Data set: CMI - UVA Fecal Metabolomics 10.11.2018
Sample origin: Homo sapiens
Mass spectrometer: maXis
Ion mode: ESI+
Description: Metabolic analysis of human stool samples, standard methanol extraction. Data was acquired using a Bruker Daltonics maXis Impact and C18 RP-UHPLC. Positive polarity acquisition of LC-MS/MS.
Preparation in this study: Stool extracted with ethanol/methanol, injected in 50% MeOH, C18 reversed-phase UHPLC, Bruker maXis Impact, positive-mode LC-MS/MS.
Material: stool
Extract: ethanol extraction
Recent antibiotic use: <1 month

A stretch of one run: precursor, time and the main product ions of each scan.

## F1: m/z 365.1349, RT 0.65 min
86.099=907
98.985=814
121.068=869
201.037=869
223.088=740
247.048=981
262.003=943
271.046=999
288.047=777
332.127=721

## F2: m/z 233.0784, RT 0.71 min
86.095=308
87.049=128
162.015=144
162.964=250
163.026=149
181.037=313
197.135=144
198.076=125
208.976=152
233.078=999

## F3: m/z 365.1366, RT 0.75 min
91.056=103
102.045=93
105.032=103
120.889=84
140.969=105
242.208=99
275.166=105
293.108=89
363.249=86
365.137=999

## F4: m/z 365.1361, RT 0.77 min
121.062=154
150.101=108
173.012=71
193.003=71
217.883=72
230.090=72
233.079=72
246.058=95
251.049=120
365.137=999

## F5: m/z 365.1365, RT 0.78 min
84.079=97
121.062=80
126.058=68
158.122=68
248.080=60
251.059=54
273.068=83
308.984=71
329.174=106
365.139=999

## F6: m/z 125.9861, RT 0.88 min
79.055=71
81.068=254
82.072=64
84.959=999
99.079=101
102.971=56
109.027=48
109.064=192
116.956=51
125.990=67

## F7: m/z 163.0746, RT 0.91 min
84.959=999
95.050=129
98.974=113
100.968=104
102.969=126
105.033=953
120.983=147
128.078=129
146.092=92
163.073=788

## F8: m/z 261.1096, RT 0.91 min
86.097=264
87.030=137
128.109=161
131.058=250
182.117=171
200.129=999
218.140=373
228.124=385
246.134=840
261.109=252

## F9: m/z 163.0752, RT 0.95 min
77.037=109
84.958=999
98.971=66
102.969=145
105.034=808
106.040=79
116.964=86
117.055=122
136.954=123
145.032=63

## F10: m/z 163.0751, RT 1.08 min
84.960=325
85.964=75
102.970=126
105.033=999
106.037=149
116.961=115
118.943=99
120.979=72
144.936=70
163.073=783

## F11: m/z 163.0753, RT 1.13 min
84.959=999
101.013=151
102.970=151
105.031=738
106.038=105
118.059=113
120.079=157
136.958=129
145.953=113
163.076=633

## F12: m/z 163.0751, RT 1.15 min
79.052=78
84.959=999
99.967=88
100.931=128
105.033=497
119.098=86
120.079=371
128.986=141
137.011=78
163.078=479

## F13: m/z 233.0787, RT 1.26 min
84.956=171
102.972=84
105.035=79
125.989=77
143.997=86
145.015=85
163.031=81
181.040=133
197.014=83
233.079=999

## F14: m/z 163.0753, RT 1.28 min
77.033=112
84.960=851
101.948=112
102.969=143
105.033=999
111.024=189
125.003=123
132.085=110
145.015=211
163.077=991

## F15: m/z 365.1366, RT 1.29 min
81.005=98
223.060=103
233.018=119
243.098=154
244.036=105
281.149=107
288.997=100
330.177=96
356.211=119
365.136=999

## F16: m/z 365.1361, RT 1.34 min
81.000=74
144.070=90
163.076=96
186.158=78
243.102=180
253.051=80
296.104=90
298.102=86
329.170=170
365.139=999

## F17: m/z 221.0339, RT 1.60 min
84.961=670
87.043=158
95.080=166
106.035=171
118.944=412
128.964=232
142.979=171
175.025=166
211.015=263
221.034=999

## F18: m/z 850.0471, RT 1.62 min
227.924=128
245.936=153
246.911=86
247.941=60
411.944=91
543.956=61
675.985=77
808.005=999
808.996=86
809.021=85

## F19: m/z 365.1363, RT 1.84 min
86.105=76
107.045=66
152.071=59
178.907=66
224.946=51
260.012=44
291.073=50
295.050=51
342.375=51
365.138=999

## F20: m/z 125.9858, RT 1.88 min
81.052=57
82.067=94
84.081=43
84.959=999
102.973=74

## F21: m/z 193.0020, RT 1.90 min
84.960=999
89.056=208
129.067=188
132.998=179
135.043=273
147.001=228
148.976=155
167.026=175
171.048=208
193.002=285

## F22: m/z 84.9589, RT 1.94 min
84.938=109
84.959=999

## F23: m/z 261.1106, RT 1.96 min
84.959=120
124.085=117
143.000=147
155.050=206
157.044=141
191.024=129
199.058=111
207.010=132
226.080=135
261.114=999

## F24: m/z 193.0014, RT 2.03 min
84.959=999
85.026=144
100.961=119
118.941=123
121.073=159
124.974=133
132.084=180
134.946=191
135.044=256
189.908=126

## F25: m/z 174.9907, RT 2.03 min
84.958=999
85.964=127
114.983=214
115.033=115
120.980=118
131.000=272
133.049=133
138.025=175
142.047=109
165.066=109

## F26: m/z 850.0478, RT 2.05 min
175.988=77
227.931=111
244.925=98
245.933=108
246.918=113
248.924=99
451.952=82
543.961=109
808.004=999
808.991=196

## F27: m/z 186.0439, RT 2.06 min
81.072=115
84.959=999
97.972=99
102.971=178
116.973=165
120.982=105
125.992=162
144.994=99
166.952=152
181.035=115

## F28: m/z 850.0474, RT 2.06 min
135.007=55
173.981=52
227.925=93
243.941=68
245.933=53
359.943=92
431.949=66
675.989=132
808.004=999
808.997=251

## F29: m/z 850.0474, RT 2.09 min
175.989=121
227.926=197
240.951=113
248.917=89
523.835=119
581.758=103
675.985=99
808.005=999
809.016=191
850.040=139

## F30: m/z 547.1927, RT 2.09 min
117.005=102
225.960=91
233.080=98
311.044=107
336.936=100
337.103=999
338.110=224
363.043=105
364.981=107
365.130=91

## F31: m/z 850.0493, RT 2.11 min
153.991=75
160.977=80
227.924=102
245.938=107
563.965=95
675.967=114
808.007=999
809.012=188
809.991=106
850.046=101

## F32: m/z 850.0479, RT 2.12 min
227.925=162
228.910=79
460.993=70
563.967=60
675.995=72
694.003=65
707.383=71
808.000=999
808.999=130
850.051=102

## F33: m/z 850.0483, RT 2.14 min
164.960=66
182.969=63
227.926=84
236.959=144
299.922=64
431.947=60
592.889=68
675.976=138
808.002=999
809.007=184

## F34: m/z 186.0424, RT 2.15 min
84.959=999
86.953=303
116.952=262
131.971=280
139.024=181
141.956=194
143.084=163
143.997=425
147.031=181
166.947=262

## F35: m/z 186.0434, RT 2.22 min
84.959=999
105.033=105
110.073=77
120.980=179
125.985=182
143.961=110
144.003=124
162.013=89
163.002=95
181.984=81

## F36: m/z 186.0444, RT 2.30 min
84.959=999
91.052=88
97.088=94
97.968=103
102.928=83
119.974=177
125.988=103
137.013=110
162.007=151
163.027=81

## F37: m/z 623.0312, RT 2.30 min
212.912=556
245.937=739
246.916=315
254.922=451
287.941=350
309.950=288
393.970=742
455.984=797
457.978=463
623.030=999

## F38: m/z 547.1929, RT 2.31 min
75.004=120
105.032=174
132.066=124
233.080=846
337.106=999
338.082=138
338.110=269
340.096=178
379.849=164
414.944=142

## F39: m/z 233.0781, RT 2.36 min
84.959=191
102.969=59
125.988=173
163.027=82
181.038=66
190.957=59
193.003=68
208.973=64
221.096=62
233.081=999

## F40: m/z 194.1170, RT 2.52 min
97.921=59
116.962=105
133.084=135
135.044=554
151.003=59
151.076=60
164.983=64
165.093=78
183.015=82
194.119=999

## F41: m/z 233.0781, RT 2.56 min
84.960=307
86.096=207
109.103=187
115.062=195
178.954=203
194.062=216
197.160=203
212.076=203
215.119=294
233.081=999

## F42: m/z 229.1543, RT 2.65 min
86.096=999
105.033=286
112.089=127
116.069=588
123.083=103
149.059=286
166.067=106
182.152=136
210.830=112
229.157=601

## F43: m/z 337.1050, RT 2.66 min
107.048=45
129.104=61
147.052=47
188.068=118
198.085=57
215.144=50
301.097=51
319.160=59
335.171=88
337.105=999

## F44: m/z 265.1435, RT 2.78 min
97.066=230
105.032=275
120.081=254
121.064=308
131.089=273
147.081=208
159.078=281
193.085=321
246.158=208
265.143=999

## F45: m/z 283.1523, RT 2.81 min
93.067=119
112.086=108
114.056=123
144.062=117
165.071=86
172.063=153
180.103=122
265.143=268
281.135=123
283.153=999

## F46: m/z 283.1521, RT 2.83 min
110.061=40
126.055=66
128.069=88
144.066=261
154.051=49
172.060=999
240.160=107
265.144=58
283.155=153

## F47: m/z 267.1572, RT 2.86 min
121.101=157
145.026=113
146.095=226
149.103=155
159.082=125
192.106=121
219.097=123
249.115=840
249.151=145
267.156=999

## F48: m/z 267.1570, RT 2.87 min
91.054=77
128.059=125
145.029=116
145.102=84
166.079=92
231.103=75
241.040=101
249.114=367
250.152=76
267.156=999

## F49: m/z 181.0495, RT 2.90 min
85.028=72
93.030=62
93.069=52
95.051=44
97.064=44
119.085=65
123.065=60
139.076=47
159.064=76
181.050=999

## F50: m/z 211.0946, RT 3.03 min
105.033=649
107.051=117
112.083=70
149.058=999
150.066=121
164.104=130
192.142=90
193.123=131
193.167=83
211.096=512

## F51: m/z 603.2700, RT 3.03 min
153.021=137
171.032=87
227.059=408
245.069=448
263.080=303
264.080=87
281.093=117
415.163=999
416.164=245
433.174=118

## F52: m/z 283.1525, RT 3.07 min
81.068=125
109.065=127
119.085=134
120.072=125
125.059=123
163.108=118
165.070=188
205.125=148
238.147=125
283.151=999

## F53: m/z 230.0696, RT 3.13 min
105.033=999
106.036=166
149.060=245
150.063=275
160.991=165
179.002=172
197.013=168
207.054=166
215.022=174
230.070=297

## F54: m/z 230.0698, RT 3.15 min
105.033=999
106.037=235
149.059=382
150.064=322
160.991=140
179.001=165
197.010=211
207.055=118
215.020=180
230.070=418

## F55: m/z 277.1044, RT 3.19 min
83.083=39
95.083=61
133.034=38
137.046=68
167.073=51
200.089=38
260.126=63
260.203=69
264.138=46
277.105=999

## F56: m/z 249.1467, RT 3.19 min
89.026=93
116.987=97
123.079=126
130.085=91
150.087=126
152.067=95
167.069=116
177.024=91
234.994=91
249.146=999

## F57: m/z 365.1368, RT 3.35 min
99.044=163
166.098=96
207.179=99
244.121=113
247.130=94
257.130=139
274.182=124
299.143=225
363.187=206
365.138=999

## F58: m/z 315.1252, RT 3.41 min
77.038=47
95.049=42
105.033=434
149.060=999
150.063=166
209.115=78

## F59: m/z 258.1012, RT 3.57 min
105.032=716
117.002=193
160.991=484
163.075=929
164.077=736
179.000=890
197.012=999
206.087=158
215.024=455
258.103=355

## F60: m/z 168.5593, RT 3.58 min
105.033=999
106.037=54
148.046=86
151.028=57
166.058=140

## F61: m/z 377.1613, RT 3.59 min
105.033=63
160.991=129
179.002=103
197.011=97
197.083=88
215.023=53
258.101=999

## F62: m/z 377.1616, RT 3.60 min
160.991=72
179.002=76
197.012=77
197.082=123
206.089=55
258.102=999

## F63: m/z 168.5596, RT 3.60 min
77.039=67
105.033=999
106.042=58
112.990=71
114.043=46
115.000=48
128.987=43
133.018=43
157.052=67
166.059=101

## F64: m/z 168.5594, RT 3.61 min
77.039=67
105.033=999
112.990=57
123.110=49
131.002=52
133.019=74
139.115=48
149.010=66
157.049=170
166.058=176

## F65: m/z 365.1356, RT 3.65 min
95.049=92
105.069=79
138.095=83
165.059=79
177.107=83
181.176=106
329.141=81
363.215=164
363.260=106
365.139=999

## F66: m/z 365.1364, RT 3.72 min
144.079=47
180.136=44
193.160=48
232.131=52
237.100=48
285.066=46
296.218=61
336.158=54
363.184=86
365.138=999

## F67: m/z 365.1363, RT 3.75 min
107.084=74
147.116=67
161.130=53
205.037=46
217.074=54
261.104=52
337.221=68
363.207=103
363.248=53
365.138=999

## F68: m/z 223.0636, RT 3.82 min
133.020=299
171.013=267
178.007=179
190.998=430
196.979=247
207.032=677
208.028=426
209.013=577
219.100=247
223.065=999

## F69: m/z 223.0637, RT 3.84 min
91.057=171
97.969=193
149.132=241
164.988=188
167.055=175
188.058=197
191.002=999
207.033=197
209.013=749
223.061=692

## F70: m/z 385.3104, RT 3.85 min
93.067=397
95.087=394
137.062=318
159.116=400
187.146=389
201.164=372
255.209=360
323.271=392
349.290=406
385.316=999

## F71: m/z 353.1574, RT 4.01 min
107.086=113
108.091=73
125.095=115
129.070=95
200.152=92
207.139=78
247.177=83
338.659=97
351.211=149
353.158=999

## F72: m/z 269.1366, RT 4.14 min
84.962=81
95.083=86
203.061=83
213.077=86
219.178=91
221.096=111
235.204=117
247.067=89
267.159=134
269.138=999

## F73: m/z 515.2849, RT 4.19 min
121.099=44
163.151=43
269.136=999
270.141=239
401.341=42

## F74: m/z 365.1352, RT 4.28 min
95.083=97
109.098=75
123.043=138
135.019=74
195.110=72
333.179=76
337.182=76
363.121=71
363.219=111
365.138=999

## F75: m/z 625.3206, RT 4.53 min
97.100=83
126.100=84
228.914=82
246.918=95
289.942=75
437.217=133
622.030=999
622.402=75
623.032=146
625.322=963

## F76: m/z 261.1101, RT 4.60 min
81.070=72
95.084=59
107.083=103
184.072=73
188.988=57
193.124=80
224.120=72
251.157=59
252.167=57
261.110=999

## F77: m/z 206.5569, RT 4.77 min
77.039=191
105.034=999
106.036=197
160.992=58
179.002=188
197.011=250

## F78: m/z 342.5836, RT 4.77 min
77.037=58
105.033=999
106.037=55
149.060=686
150.063=44
163.076=71
265.015=65
283.026=297

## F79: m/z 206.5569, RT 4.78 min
77.036=45
93.035=46
95.049=108
105.033=999
106.041=81
160.990=249
179.001=143
195.053=80
197.012=175
198.014=97

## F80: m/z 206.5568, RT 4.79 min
77.038=112
105.033=999
106.036=71
160.987=58
179.003=99
195.051=76
197.015=171

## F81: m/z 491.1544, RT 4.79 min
105.033=244
149.059=156
160.991=125
179.002=91
197.011=72
215.022=45
334.097=999
335.097=108
475.110=51

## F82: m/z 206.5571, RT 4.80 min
77.037=55
105.033=999
106.035=78
125.986=61
160.989=113
179.001=114
196.119=52
197.014=144
200.987=52
204.053=77

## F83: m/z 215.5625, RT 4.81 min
77.037=75
105.034=999
140.041=82
146.996=76
151.941=115
160.991=169
179.003=241
193.014=101
197.009=247
204.038=78

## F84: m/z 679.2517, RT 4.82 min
149.063=79
160.990=90
197.010=66
337.107=511
338.104=114
364.279=55
365.137=999
366.139=495
469.046=72
619.230=124

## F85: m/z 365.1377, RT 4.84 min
133.103=76
245.033=72
251.191=74
285.067=68
338.670=66
341.134=137
349.279=61
359.157=102
363.278=92
365.138=999

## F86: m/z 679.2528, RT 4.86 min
105.034=101
123.077=56
263.240=118
264.236=55
337.107=520
338.111=127
365.138=999
366.138=89
367.142=68
677.183=63

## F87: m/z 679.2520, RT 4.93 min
164.080=57
170.099=59
217.154=58
337.104=471
365.136=999
365.268=69
366.137=156
367.141=124
677.314=60
677.388=78

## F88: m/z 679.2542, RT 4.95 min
184.071=70
337.106=857
338.110=108
338.269=58
365.091=75
365.136=999
366.143=178
491.274=64
589.262=67
619.226=89

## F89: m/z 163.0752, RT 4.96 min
84.960=86
93.071=81
105.009=89
105.034=696
116.975=47
123.072=61
147.070=81
163.077=999

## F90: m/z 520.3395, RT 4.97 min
86.095=216
104.106=760
125.000=374
184.071=999
185.073=109
262.994=89
319.075=93
502.347=135
517.313=145
520.342=858

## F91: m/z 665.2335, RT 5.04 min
126.098=43
161.097=44
337.104=503
338.108=135
351.120=999
352.125=340
444.190=44
622.236=44
625.365=50
663.342=59

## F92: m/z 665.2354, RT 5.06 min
337.102=381
338.109=122
351.121=999
352.127=182
353.128=41
663.357=52

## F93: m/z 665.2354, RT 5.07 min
89.060=112
133.082=41
232.127=46
337.104=768
338.110=145
351.120=999
352.123=184

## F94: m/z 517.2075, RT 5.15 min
105.033=171
113.059=46
149.060=999
150.063=132
193.087=192
351.146=61

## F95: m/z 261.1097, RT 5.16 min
79.053=100
135.116=109
137.131=109
139.073=97
154.139=139
163.114=109
180.988=89
181.949=131
197.015=81
261.113=999

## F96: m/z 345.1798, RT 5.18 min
105.033=382
105.070=39
106.035=75
163.076=376
165.080=57
216.045=50
289.115=101
325.262=45
343.218=106
345.182=999

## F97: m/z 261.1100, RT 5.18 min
99.985=78
105.034=135
131.003=80
160.992=118
190.132=88
197.013=110
204.137=93
226.133=85
244.120=85
261.111=999

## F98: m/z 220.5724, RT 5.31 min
77.037=254
105.033=999
119.055=106
148.989=101
149.060=106
160.989=163
179.001=127
181.005=101
197.015=137
215.024=200

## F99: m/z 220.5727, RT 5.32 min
105.032=999
142.103=122
154.945=134
156.976=105
178.999=157
182.972=105
197.011=310
197.173=122
209.059=117
215.022=151

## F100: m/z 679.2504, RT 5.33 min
337.106=999
338.109=182
365.136=517
366.140=94
